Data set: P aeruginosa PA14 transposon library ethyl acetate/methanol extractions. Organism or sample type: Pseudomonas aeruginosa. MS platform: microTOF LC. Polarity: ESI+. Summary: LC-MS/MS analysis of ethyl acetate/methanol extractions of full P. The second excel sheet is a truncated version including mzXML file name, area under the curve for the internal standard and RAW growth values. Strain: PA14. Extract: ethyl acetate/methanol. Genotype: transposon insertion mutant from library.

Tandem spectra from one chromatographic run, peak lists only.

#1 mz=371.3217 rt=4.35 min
mass/charge: 83.078; 142.009; 152.040; 159.067; 175.062; 197.076; 211.208; 219.014; 258.146; 261.156; 268.262; 269.269; 270.184; 270.268; 272.206; 286.215; 307.171; 310.218; 320.129; 324.065; 332.391; 345.178; 352.141
INTENSITY: 4; 5; 4; 6; 5; 8; 5; 5; 7; 6; 100; 13; 5; 10; 6; 8; 5; 3; 4; 7; 6; 5; 4

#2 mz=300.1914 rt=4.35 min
mass/charge: 91.046; 131.991; 145.048; 146.060; 158.067; 159.067; 162.050; 172.074; 174.051; 175.055; 176.067; 179.057; 184.079; 186.058; 188.063; 189.079; 196.066; 197.076; 198.081; 200.076; 201.078; 202.055; 210.089; 211.097; 212.052; 212.114; 213.123; 223.013; 240.140; 250.069; 264.172; 270.173; 285.062; 287.132; 298.217; 300.194
INTENSITY: 10; 10; 10; 8; 9; 80; 12; 59; 18; 18; 6; 11; 18; 9; 11; 8; 13; 8; 6; 10; 9; 10; 11; 8; 8; 13; 13; 8; 8; 8; 7; 11; 8; 8; 100; 32

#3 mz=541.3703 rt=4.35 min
mass/charge: 270.185; 271.187; 272.200; 273.205; 286.176
INTENSITY: 100; 18; 68; 9; 9

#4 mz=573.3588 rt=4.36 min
mass/charge: 286.180; 287.183; 288.195; 289.202
INTENSITY: 100; 25; 19; 6

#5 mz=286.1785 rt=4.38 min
mass/charge: 116.050; 130.064; 132.045; 144.043; 145.051; 146.059; 156.078; 158.059; 159.068; 160.072; 162.055; 170.061; 172.075; 173.081; 174.056; 175.062; 176.071; 183.068; 184.076; 185.082; 186.087; 188.069; 196.075; 198.092; 199.095; 200.099; 202.084; 210.093; 212.105; 214.118; 226.121; 240.138; 268.172; 270.188; 284.200; 286.182
INTENSITY: 3; 3; 3; 3; 2; 5; 5; 13; 57; 10; 22; 3; 21; 5; 4; 16; 3; 15; 38; 13; 17; 5; 2; 45; 10; 3; 4; 2; 9; 2; 4; 8; 3; 2; 3; 100

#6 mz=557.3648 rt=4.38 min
mass/charge: 159.064; 185.090; 187.086; 198.089; 209.978; 211.088; 212.099; 214.127; 250.250; 268.176; 270.186; 271.189; 272.202; 273.208; 274.205; 275.186; 276.177; 284.199; 285.206; 286.179; 287.188; 288.195; 289.196; 297.188; 335.139; 384.077; 386.918; 446.297; 542.012; 545.103
INTENSITY: 3; 2; 2; 6; 2; 3; 2; 7; 4; 2; 76; 17; 90; 10; 4; 3; 3; 4; 4; 100; 15; 43; 9; 2; 2; 2; 3; 4; 3; 2

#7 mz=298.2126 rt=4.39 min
mass/charge: 96.089; 115.056; 158.059; 159.069; 160.071; 162.058; 172.076; 173.080; 174.057; 175.062; 176.076; 178.026; 183.079; 184.077; 185.077; 186.082; 188.072; 198.091; 199.076; 200.076; 201.105; 202.092; 210.093; 212.099; 216.097; 217.094; 224.100; 225.118; 226.127; 232.916; 240.129; 256.184; 263.158; 284.987; 288.105; 296.196
INTENSITY: 9; 9; 12; 100; 16; 7; 52; 10; 9; 8; 8; 7; 9; 21; 11; 11; 6; 12; 9; 6; 6; 9; 11; 10; 17; 9; 12; 5; 5; 5; 8; 9; 6; 5; 7; 23

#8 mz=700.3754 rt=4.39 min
mass/charge: 184.073; 198.089; 212.108; 244.177; 259.069; 280.122; 284.197; 285.084; 286.180; 287.180; 288.197; 289.203; 302.253; 386.980; 389.127; 409.118; 413.164; 549.756; 593.081; 650.378
INTENSITY: 4; 3; 4; 5; 3; 5; 7; 4; 100; 18; 54; 8; 4; 5; 7; 6; 5; 6; 5; 5

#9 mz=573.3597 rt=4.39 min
mass/charge: 83.049; 159.069; 160.070; 161.075; 162.061; 171.104; 177.007; 183.071; 184.073; 187.051; 189.070; 198.106; 199.104; 261.084; 270.184; 271.184; 272.202; 276.157; 280.144; 285.213; 286.179; 287.177; 288.196; 289.191; 295.235; 298.244; 300.199; 301.201; 303.162; 331.160; 338.062; 366.128; 444.360; 474.065; 531.218; 555.314
INTENSITY: 5; 9; 5; 6; 8; 4; 5; 5; 8; 4; 4; 5; 4; 5; 5; 7; 8; 6; 5; 6; 100; 21; 52; 8; 5; 5; 5; 4; 6; 4; 6; 6; 4; 5; 5; 5

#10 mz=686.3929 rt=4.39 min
mass/charge: 177.109; 211.088; 254.015; 258.054; 268.960; 269.281; 270.188; 271.184; 272.201; 273.201; 274.184; 275.120; 277.292; 284.202; 286.172; 286.970; 288.207; 304.195; 402.314; 539.122; 662.988
INTENSITY: 6; 5; 6; 5; 4; 4; 84; 20; 100; 16; 15; 5; 4; 5; 4; 5; 4; 4; 4; 3; 3

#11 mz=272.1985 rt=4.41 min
mass/charge: 130.065; 147.068; 158.059; 159.068; 160.072; 168.080; 172.076; 173.081; 175.063; 184.076; 185.082; 186.089; 188.072; 198.091; 270.187; 272.202
INTENSITY: 1; 1; 1; 45; 4; 3; 19; 4; 5; 26; 14; 6; 2; 2; 42; 100

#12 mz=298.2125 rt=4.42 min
mass/charge: 105.035; 106.070; 130.065; 132.043; 145.050; 154.074; 159.069; 160.069; 162.054; 170.055; 172.076; 173.081; 174.060; 175.068; 176.076; 177.050; 180.142; 183.058; 184.074; 185.085; 186.087; 188.107; 196.075; 198.089; 199.093; 200.107; 200.861; 209.092; 211.097; 212.101; 213.102; 215.065; 221.095; 224.106; 225.103; 296.200
INTENSITY: 3; 3; 6; 3; 6; 3; 99; 12; 3; 3; 100; 12; 5; 6; 3; 3; 2; 9; 8; 17; 3; 2; 5; 12; 6; 9; 3; 3; 2; 8; 3; 3; 2; 4; 5; 20

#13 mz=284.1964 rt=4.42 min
mass/charge: 103.052; 105.035; 128.059; 134.064; 144.063; 146.061; 156.083; 158.059; 159.068; 160.073; 162.053; 172.074; 173.082; 174.055; 175.061; 176.068; 182.095; 183.066; 184.074; 185.082; 186.060; 188.071; 198.092; 199.099; 200.099; 202.079; 212.108; 213.112; 224.109; 226.115; 226.194; 232.119; 240.136; 257.042; 268.175; 284.200
INTENSITY: 3; 4; 4; 3; 4; 18; 5; 16; 88; 32; 11; 38; 13; 32; 76; 11; 3; 19; 33; 10; 29; 13; 34; 10; 10; 4; 11; 9; 3; 6; 3; 4; 9; 3; 9; 100

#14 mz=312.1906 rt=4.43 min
mass/charge: 134.116; 144.049; 146.060; 158.061; 159.063; 160.068; 161.083; 162.073; 172.078; 175.062; 176.072; 177.050; 183.066; 184.074; 185.079; 186.087; 189.053; 196.081; 197.076; 198.089; 199.091; 203.090; 210.077; 211.107; 212.099; 221.113; 224.109; 227.101; 239.114; 269.273; 270.181; 272.210; 284.202; 292.329; 296.204; 310.214
INTENSITY: 16; 15; 14; 28; 87; 17; 17; 20; 22; 24; 16; 10; 11; 100; 24; 41; 17; 34; 10; 11; 16; 16; 12; 11; 27; 10; 36; 20; 13; 19; 16; 11; 12; 16; 11; 10

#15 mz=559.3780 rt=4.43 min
mass/charge: 120.052; 159.067; 161.067; 162.055; 185.086; 186.081; 226.127; 260.168; 270.185; 271.187; 272.201; 273.203; 274.175; 277.897; 283.118; 284.200; 285.094; 286.181; 287.215; 288.192; 289.195; 290.067; 292.173; 298.217; 299.213; 300.189; 307.126; 390.159; 460.179
INTENSITY: 4; 4; 2; 2; 4; 3; 3; 3; 100; 28; 88; 20; 5; 2; 2; 3; 2; 8; 2; 47; 11; 2; 3; 2; 3; 3; 2; 2; 2

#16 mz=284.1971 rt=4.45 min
mass/charge: 92.028; 109.885; 118.063; 146.058; 147.063; 155.073; 158.060; 159.067; 160.076; 162.056; 168.078; 171.112; 172.077; 173.079; 174.079; 175.060; 176.065; 182.098; 183.114; 184.075; 185.083; 186.077; 187.060; 188.071; 197.085; 198.091; 200.107; 202.081; 212.106; 213.119; 214.118; 216.100; 226.121; 237.176; 268.166; 282.196
INTENSITY: 3; 2; 2; 10; 2; 2; 10; 100; 27; 8; 2; 2; 36; 15; 4; 34; 6; 2; 4; 15; 13; 5; 3; 12; 2; 42; 7; 8; 14; 4; 3; 2; 3; 2; 2; 3

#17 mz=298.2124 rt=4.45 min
mass/charge: 120.052; 130.062; 145.110; 147.067; 158.060; 159.067; 160.074; 161.075; 162.049; 172.074; 173.081; 174.077; 175.065; 176.069; 183.072; 184.076; 185.018; 185.082; 186.087; 188.072; 198.089; 199.091; 200.102; 210.092; 211.100; 212.109; 213.102; 216.100; 217.104; 225.114; 226.120; 238.129; 239.124; 282.184; 296.198; 298.217
INTENSITY: 1; 2; 1; 1; 3; 44; 6; 3; 2; 53; 11; 2; 2; 2; 2; 9; 1; 1; 3; 2; 12; 1; 2; 3; 1; 8; 2; 2; 1; 4; 3; 1; 1; 1; 13; 100

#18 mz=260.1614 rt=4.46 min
mass/charge: 94.038; 130.051; 133.041; 146.060; 147.066; 158.056; 169.997; 174.052; 175.062; 175.138; 176.062; 178.077; 186.063; 187.068; 188.070; 189.072; 190.084; 203.091; 242.160; 258.148; 260.164
INTENSITY: 2; 1; 2; 6; 12; 2; 1; 2; 50; 2; 4; 1; 3; 2; 9; 7; 3; 2; 2; 8; 100

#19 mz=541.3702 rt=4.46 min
mass/charge: 270.186; 271.188; 272.201; 273.205
INTENSITY: 75; 10; 100; 11

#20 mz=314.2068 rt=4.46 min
mass/charge: 83.090; 89.038; 120.038; 132.079; 133.055; 156.083; 158.060; 159.068; 160.075; 162.052; 172.077; 173.077; 174.055; 175.070; 176.071; 182.106; 183.067; 184.075; 185.086; 186.081; 188.068; 190.862; 196.073; 197.082; 198.091; 202.080; 210.086; 211.103; 216.100; 222.091; 224.112; 238.120; 245.122; 264.141; 296.217; 312.197
INTENSITY: 10; 7; 7; 9; 8; 7; 19; 100; 37; 47; 63; 15; 10; 12; 13; 7; 11; 45; 29; 9; 23; 11; 20; 19; 18; 13; 8; 8; 8; 9; 18; 14; 8; 9; 7; 27

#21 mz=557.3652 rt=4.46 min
mass/charge: 72.076; 156.138; 184.073; 198.098; 213.931; 263.148; 270.188; 271.198; 272.202; 273.203; 284.202; 286.185; 288.194; 289.201; 290.199; 291.197; 298.211; 300.162; 312.196; 333.985; 414.059; 430.192
INTENSITY: 2; 2; 3; 2; 2; 2; 33; 8; 100; 13; 17; 14; 44; 9; 2; 2; 3; 2; 2; 2; 2; 2

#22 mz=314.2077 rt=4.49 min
mass/charge: 116.048; 132.056; 144.049; 156.072; 158.061; 159.068; 160.072; 161.081; 162.055; 167.068; 172.074; 173.079; 174.056; 175.064; 176.072; 183.069; 184.076; 185.080; 186.092; 188.068; 189.076; 196.072; 198.090; 202.084; 211.100; 212.111; 214.127; 216.106; 224.104; 238.122; 245.146; 256.133; 296.200; 297.199; 312.193; 314.212
INTENSITY: 3; 3; 3; 5; 12; 51; 11; 3; 14; 4; 37; 10; 6; 10; 7; 5; 31; 9; 12; 7; 4; 7; 10; 9; 6; 6; 3; 4; 4; 3; 3; 3; 7; 7; 6; 100

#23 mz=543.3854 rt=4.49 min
mass/charge: 154.066; 172.081; 228.019; 230.084; 248.127; 270.187; 271.188; 272.199; 273.204; 275.089; 282.014; 288.192; 290.208; 320.198; 355.018; 368.034; 480.471; 483.143
INTENSITY: 2; 3; 2; 2; 2; 33; 12; 100; 15; 2; 2; 15; 3; 2; 2; 2; 4; 3

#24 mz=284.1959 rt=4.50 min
mass/charge: 105.029; 120.045; 145.056; 146.057; 147.064; 154.074; 158.059; 159.066; 160.072; 162.054; 168.081; 170.051; 172.075; 173.082; 174.056; 175.063; 176.068; 182.089; 184.072; 185.083; 186.062; 187.060; 188.067; 189.082; 198.088; 200.097; 202.089; 203.099; 207.061; 212.067; 213.112; 214.121; 226.097; 228.135; 270.184; 284.200
INTENSITY: 5; 8; 4; 15; 5; 3; 10; 100; 5; 22; 4; 7; 42; 6; 15; 64; 15; 6; 40; 22; 20; 4; 23; 4; 18; 10; 4; 4; 3; 6; 3; 5; 3; 6; 13; 100

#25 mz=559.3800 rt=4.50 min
mass/charge: 120.045; 270.186; 271.190; 272.202; 273.203; 274.201; 286.185; 288.195; 289.200; 298.217; 299.224; 470.768
INTENSITY: 2; 49; 11; 87; 19; 2; 4; 100; 6; 4; 3; 3

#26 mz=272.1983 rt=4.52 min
mass/charge: 146.060; 147.063; 158.062; 159.067; 160.072; 168.080; 172.075; 173.081; 175.064; 184.076; 185.082; 186.085; 188.074; 189.079; 198.090; 199.096; 270.185; 272.202
INTENSITY: 1; 1; 1; 35; 3; 2; 18; 3; 5; 12; 8; 4; 1; 1; 2; 1; 21; 100

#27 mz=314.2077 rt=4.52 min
mass/charge: 120.047; 130.063; 132.045; 144.047; 146.060; 158.060; 159.068; 160.072; 162.054; 163.054; 170.083; 172.076; 173.078; 174.057; 175.059; 176.071; 183.067; 184.074; 185.084; 186.089; 188.071; 196.076; 197.082; 198.091; 199.097; 202.084; 210.086; 212.107; 216.101; 217.102; 230.115; 254.161; 296.202; 297.208; 312.199; 314.212
INTENSITY: 4; 3; 3; 5; 4; 16; 65; 18; 14; 4; 3; 41; 15; 7; 9; 9; 8; 29; 10; 11; 8; 4; 5; 9; 5; 5; 6; 9; 13; 4; 3; 4; 14; 4; 7; 100

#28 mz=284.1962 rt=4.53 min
mass/charge: 104.045; 130.065; 144.052; 146.058; 147.062; 159.067; 160.069; 161.043; 162.056; 167.068; 168.078; 172.075; 173.078; 174.054; 175.062; 176.067; 177.075; 183.067; 184.076; 185.083; 186.058; 187.058; 188.073; 189.079; 190.079; 192.071; 198.089; 199.095; 200.072; 201.079; 202.092; 204.099; 214.095; 217.076; 225.007; 226.185
INTENSITY: 3; 5; 4; 43; 13; 100; 5; 4; 13; 4; 7; 46; 12; 23; 74; 4; 3; 6; 49; 36; 37; 5; 12; 5; 3; 8; 9; 12; 13; 5; 11; 5; 7; 3; 4; 5

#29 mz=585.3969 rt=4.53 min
mass/charge: 159.067; 171.137; 172.073; 173.075; 182.993; 185.008; 226.127; 234.133; 241.139; 266.977; 270.190; 272.203; 273.200; 274.180; 286.161; 287.208; 288.201; 289.098; 289.205; 290.203; 296.199; 297.201; 298.217; 299.221; 300.201; 314.208; 317.137; 347.979; 388.399; 442.093; 449.670; 478.587; 506.781; 526.221; 539.078; 582.358
INTENSITY: 6; 3; 2; 4; 4; 4; 5; 6; 3; 3; 4; 6; 5; 2; 2; 3; 47; 3; 6; 3; 19; 7; 100; 29; 4; 19; 3; 4; 4; 2; 4; 3; 3; 4; 3; 2

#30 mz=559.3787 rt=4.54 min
mass/charge: 89.056; 133.085; 147.113; 167.117; 171.989; 176.999; 201.169; 211.088; 219.014; 225.026; 234.085; 236.127; 261.084; 263.148; 270.186; 271.199; 272.199; 273.201; 274.104; 274.183; 275.184; 281.137; 286.197; 288.199; 289.201; 290.197; 297.218; 298.222; 299.225; 368.180; 376.136; 424.461; 439.096
INTENSITY: 7; 6; 8; 4; 9; 5; 5; 7; 7; 7; 6; 5; 5; 5; 27; 8; 100; 7; 10; 18; 8; 8; 5; 72; 13; 5; 7; 41; 9; 8; 7; 5; 8

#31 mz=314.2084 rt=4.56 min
mass/charge: 130.066; 132.048; 144.046; 145.056; 146.059; 158.060; 159.068; 160.075; 162.055; 170.059; 172.075; 173.079; 174.053; 175.061; 176.071; 183.068; 184.074; 185.079; 186.090; 188.071; 196.078; 197.086; 198.089; 199.098; 200.107; 202.086; 210.088; 211.101; 212.106; 216.102; 217.104; 226.125; 230.118; 296.201; 297.207; 314.213
INTENSITY: 3; 2; 2; 2; 3; 10; 52; 10; 17; 3; 33; 7; 5; 10; 7; 6; 25; 6; 5; 8; 5; 2; 4; 5; 3; 4; 3; 2; 4; 6; 2; 2; 2; 9; 2; 100

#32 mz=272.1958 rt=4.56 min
mass/charge: 99.042; 109.086; 115.054; 130.067; 144.048; 146.060; 147.068; 150.050; 158.056; 159.069; 160.072; 161.051; 168.078; 169.086; 170.090; 172.076; 173.083; 174.052; 175.061; 175.924; 176.060; 184.076; 185.083; 186.069; 187.056; 188.069; 189.074; 198.093; 200.077; 202.083; 207.841; 214.103; 270.185
INTENSITY: 3; 3; 2; 5; 2; 7; 7; 3; 4; 100; 14; 2; 6; 5; 2; 43; 8; 5; 39; 2; 3; 49; 38; 9; 7; 8; 2; 3; 2; 6; 2; 3; 64

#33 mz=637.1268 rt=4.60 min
mass/charge: 161.075; 175.062; 175.138; 180.973; 226.991; 260.162; 261.166; 275.914; 276.931; 277.935; 278.174; 278.929; 280.133; 289.005; 292.980; 294.938; 295.939; 298.217; 299.180; 307.018; 312.196; 312.951; 314.080; 314.216; 325.190; 331.982; 344.315; 371.171; 427.816; 459.094; 460.097; 491.190; 535.080; 536.085; 537.089; 538.085
INTENSITY: 14; 29; 12; 10; 11; 64; 19; 12; 37; 13; 16; 11; 12; 16; 11; 27; 17; 12; 10; 20; 14; 10; 10; 18; 22; 11; 13; 14; 14; 11; 20; 11; 11; 100; 32; 12

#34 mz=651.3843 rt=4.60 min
mass/charge: 83.049; 88.084; 93.067; 107.084; 111.049; 117.054; 125.126; 135.116; 147.067; 153.048; 153.126; 154.124; 171.062; 171.136; 174.052; 176.067; 189.154; 193.097; 201.069; 211.097; 239.090; 250.261; 254.168; 274.184; 275.004; 275.115; 280.112; 290.979; 293.128; 294.936; 295.937; 296.112; 301.721; 366.153; 457.094; 550.105
INTENSITY: 6; 5; 5; 5; 5; 5; 6; 40; 7; 6; 100; 7; 16; 70; 5; 5; 14; 5; 7; 5; 12; 6; 6; 10; 6; 10; 5; 5; 15; 10; 5; 5; 6; 5; 5; 6

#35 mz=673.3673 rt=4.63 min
mass/charge: 116.985; 153.126; 169.047; 183.088; 212.145; 215.145; 216.119; 217.076; 227.020; 233.198; 263.042; 281.244; 285.073; 288.192; 296.167; 315.104; 316.105; 323.056; 333.110; 357.190; 358.195; 375.135; 381.132; 381.258; 382.266; 433.159; 437.174; 449.089; 475.204; 503.246; 504.244; 527.318; 528.333; 529.310; 540.233; 673.376
INTENSITY: 8; 9; 7; 9; 9; 7; 7; 9; 8; 7; 7; 7; 10; 10; 10; 54; 7; 7; 17; 18; 10; 7; 10; 69; 22; 9; 9; 9; 8; 25; 10; 25; 10; 8; 7; 100

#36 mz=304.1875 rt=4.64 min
mass/charge: 91.052; 120.024; 142.063; 147.071; 158.061; 159.067; 160.074; 162.054; 170.064; 174.054; 175.061; 176.070; 177.067; 179.048; 185.077; 186.068; 187.088; 188.072; 190.053; 199.095; 200.112; 202.083; 204.072; 212.229; 216.109; 221.114; 231.052; 244.138; 245.115; 275.120; 278.131; 284.210; 286.160; 301.217; 302.217; 304.190
INTENSITY: 8; 7; 9; 13; 7; 21; 16; 32; 8; 8; 100; 16; 13; 7; 7; 11; 14; 20; 9; 10; 10; 18; 7; 7; 9; 12; 8; 8; 7; 10; 8; 7; 8; 16; 49; 58

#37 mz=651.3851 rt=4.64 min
mass/charge: 69.067; 85.024; 109.098; 111.113; 115.070; 125.133; 135.118; 136.115; 143.099; 147.067; 151.075; 153.127; 154.133; 155.131; 171.137; 172.144; 183.071; 189.152; 190.150; 195.059; 201.075; 221.076; 230.113; 239.093; 240.091; 257.103; 265.023; 278.961; 293.127; 293.923; 334.160; 337.272; 360.261; 364.216; 371.146; 538.279
INTENSITY: 5; 6; 3; 3; 2; 2; 20; 3; 3; 3; 4; 100; 6; 4; 62; 8; 4; 6; 5; 3; 3; 3; 3; 19; 3; 5; 3; 3; 9; 3; 3; 3; 3; 2; 3; 4

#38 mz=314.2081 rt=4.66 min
mass/charge: 130.061; 132.044; 144.042; 146.057; 158.060; 159.067; 160.074; 162.053; 172.075; 173.079; 174.053; 175.060; 176.070; 183.069; 184.077; 185.082; 186.087; 188.068; 196.076; 198.090; 199.095; 202.088; 208.071; 210.091; 211.100; 212.106; 216.103; 224.099; 230.113; 240.140; 245.105; 254.148; 284.196; 296.200; 312.198; 314.212
INTENSITY: 4; 3; 3; 3; 13; 52; 12; 12; 34; 8; 11; 11; 7; 11; 42; 24; 7; 8; 24; 16; 5; 6; 3; 10; 3; 6; 6; 4; 6; 3; 3; 3; 3; 5; 10; 100

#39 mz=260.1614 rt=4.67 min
mass/charge: 119.070; 120.038; 129.057; 130.065; 131.063; 146.060; 147.069; 148.076; 154.082; 159.059; 162.047; 173.078; 175.061; 176.062; 177.066; 186.064; 187.060; 188.070; 200.106; 200.203; 202.074; 235.084; 244.134; 258.150; 258.301; 260.165
INTENSITY: 2; 1; 2; 1; 1; 8; 9; 2; 2; 2; 2; 2; 39; 13; 2; 2; 2; 5; 1; 1; 2; 3; 1; 7; 2; 100

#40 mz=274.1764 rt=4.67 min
mass/charge: 92.058; 117.068; 120.038; 130.065; 146.055; 147.068; 154.035; 155.057; 159.067; 160.077; 172.074; 173.078; 175.063; 176.059; 185.095; 186.056; 188.075; 189.073; 194.117; 200.112; 202.089; 230.200; 234.094; 260.086; 272.198
INTENSITY: 5; 4; 4; 5; 15; 20; 5; 4; 28; 8; 24; 4; 49; 8; 4; 13; 11; 11; 4; 6; 5; 5; 7; 4; 100
